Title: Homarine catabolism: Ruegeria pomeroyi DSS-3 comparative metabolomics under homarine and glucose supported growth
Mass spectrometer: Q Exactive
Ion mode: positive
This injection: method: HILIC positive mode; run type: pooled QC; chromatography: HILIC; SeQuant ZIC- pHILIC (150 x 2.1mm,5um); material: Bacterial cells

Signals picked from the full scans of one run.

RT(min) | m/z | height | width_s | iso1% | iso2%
1.43 | 360.2534 | 3.5e4 | 9 | - | -
1.43 | 124.0870 | 2.9e4 | 6 | - | -
1.43 | 436.2692 | 2.7e4 | 3 | - | -
1.43 | 512.2701 | 7.0e4 | 19 | - | -
1.43 | 532.2599 | 6.7e4 | 9 | - | -
1.43 | 315.1954 | 6.1e4 | 9 | - | -
1.43 | 394.2205 | 3.2e4 | 1 | - | -
1.43 | 530.3546 | 3.0e4 | 2 | - | -
1.43 | 272.2215 | 2.9e4 | 3 | - | -
1.43 | 147.0804 | 2.3e4 | 1 | - | -
1.44 | 388.2500 | 8.1e4 | 12 | - | -
1.44 | 444.3431 | 6.6e4 | 15 | - | -
1.44 | 336.2165 | 6.3e4 | 12 | - | -
1.44 | 287.2002 | 5.6e4 | 23 | - | -
1.44 | 317.1747 | 5.6e4 | 11 | - | -
1.44 | 329.1741 | 5.0e4 | 11 | - | -
1.44 | 440.2857 | 4.8e4 | 4 | - | -
1.44 | 275.2004 | 4.2e4 | 10 | - | -
1.44 | 504.3359 | 3.6e4 | 17 | - | -
1.44 | 380.2428 | 3.0e4 | 6 | - | -
1.44 | 148.1120 | 2.8e4 | 2 | - | -
1.44 | 510.2534 | 2.8e4 | 3 | - | -
1.44 | 261.1846 | 2.8e4 | 2 | - | -
1.44 | 347.1835 | 2.8e4 | 3 | - | -
1.44 | 284.1855 | 2.7e4 | 2 | - | -
1.44 | 366.2015 | 7.9e4 | 5 | - | -
1.44 | 628.2804 | 7.1e4 | 14 | - | -
1.44 | 305.2109 | 5.2e4 | 17 | - | -
1.44 | 347.1694 | 3.8e4 | 13 | - | -
1.44 | 362.1805 | 3.5e4 | 9 | - | -
1.44 | 362.2322 | 3.4e4 | 6 | - | -
1.44 | 380.2275 | 3.0e4 | 3 | - | -
1.44 | 368.2062 | 2.7e4 | 3 | - | -
1.44 | 675.5063 | 2.4e4 | 1 | - | -
1.44 | 325.1251 | 1.3e5 | 13 | - | -
1.44 | 362.1997 | 9.8e4 | 12 | - | -
1.44 | 323.1780 | 6.4e4 | 8 | - | -
1.44 | 255.1588 | 6.0e4 | 9 | - | -
1.44 | 334.1859 | 4.7e4 | 8 | - | -
1.44 | 252.1658 | 4.4e4 | 2 | - | -
1.44 | 378.2274 | 4.2e4 | 13 | - | -
1.44 | 344.1035 | 4.0e4 | 7 | - | -
1.44 | 298.2008 | 4.0e4 | 18 | - | -
1.44 | 485.3560 | 3.7e4 | 6 | - | -
1.44 | 323.2250 | 3.5e4 | 7 | - | -
1.44 | 310.1646 | 2.8e4 | 4 | - | -
1.45 | 303.1950 | 7.2e4 | 20 | - | -
1.45 | 350.2320 | 5.7e4 | 11 | - | -
1.45 | 275.1637 | 4.4e4 | 19 | - | -
1.45 | 531.2838 | 3.7e4 | 9 | - | -
1.45 | 494.2590 | 3.4e4 | 4 | - | -
1.45 | 546.3843 | 3.0e4 | 3 | - | -
1.45 | 359.2331 | 2.7e4 | 5 | - | -
1.45 | 552.2653 | 2.6e4 | 1 | - | -
1.45 | 326.2431 | 2.5e4 | 1 | - | -
1.45 | 289.1430 | 2.1e4 | 1 | - | -
1.45 | 426.2328 | 7.1e4 | 3 | - | -
1.45 | 428.3218 | 4.7e4 | 12 | - | -
1.45 | 277.1794 | 4.0e4 | 7 | - | -
1.46 | 318.2169 | 5.1e4 | 21 | - | -
1.46 | 318.1911 | 5.0e4 | 10 | - | -
1.46 | 442.3005 | 4.5e4 | 14 | - | -
1.46 | 542.2797 | 3.8e4 | 4 | - | -
1.46 | 279.1953 | 3.6e4 | 2 | - | -
1.46 | 251.1639 | 3.5e4 | 10 | - | -
1.46 | 119.0686 | 2.6e4 | 3 | - | -
1.46 | 513.2724 | 2.2e4 | 2 | - | -
1.46 | 352.2324 | 1.4e5 | 16 | - | -
1.46 | 308.2061 | 1.3e5 | 11 | - | -
1.46 | 301.1796 | 8.2e4 | 19 | - | -
1.46 | 289.1757 | 6.1e4 | 8 | - | -
1.46 | 514.3579 | 5.1e4 | 4 | - | -
1.46 | 316.1898 | 4.9e4 | 11 | - | -
1.46 | 315.1588 | 4.6e4 | 24 | - | -
1.46 | 125.0823 | 4.5e4 | 3 | - | -
1.46 | 291.1950 | 4.4e4 | 19 | - | -
1.46 | 304.1900 | 4.4e4 | 9 | - | -
1.46 | 379.1709 | 4.3e4 | 7 | - | -
1.46 | 246.1981 | 4.3e4 | 14 | - | -
1.46 | 313.1792 | 4.2e4 | 16 | - | -
1.46 | 472.3116 | 3.8e4 | 11 | - | -
1.46 | 305.1743 | 3.6e4 | 8 | - | -
1.46 | 352.2471 | 3.6e4 | 4 | - | -
1.46 | 360.2171 | 3.5e4 | 2 | - | -
1.46 | 88.1126 | 3.3e4 | 3 | - | -
1.46 | 93.0451 | 2.7e4 | 3 | - | -
1.46 | 111.0919 | 2.5e4 | 3 | - | -
1.46 | 314.2317 | 2.4e4 | 4 | - | -
1.46 | 294.2060 | 5.1e4 | 54 | - | -
1.46 | 269.1534 | 4.9e4 | 15 | - | -
1.46 | 354.2273 | 4.2e4 | 13 | - | -
1.46 | 239.1639 | 3.9e4 | 5 | - | -
1.46 | 199.1691 | 3.3e4 | 4 | - | -
1.46 | 151.1117 | 3.3e4 | 2 | - | -
1.46 | 412.2540 | 3.3e4 | 4 | - | -
1.46 | 265.1038 | 3.0e4 | 1 | - | -
1.46 | 272.2216 | 3.0e4 | 7 | - | -
1.46 | 326.2323 | 2.8e4 | 4 | - | -
1.47 | 272.1855 | 3.9e4 | 13 | - | -
1.47 | 267.1951 | 3.2e4 | 10 | - | -
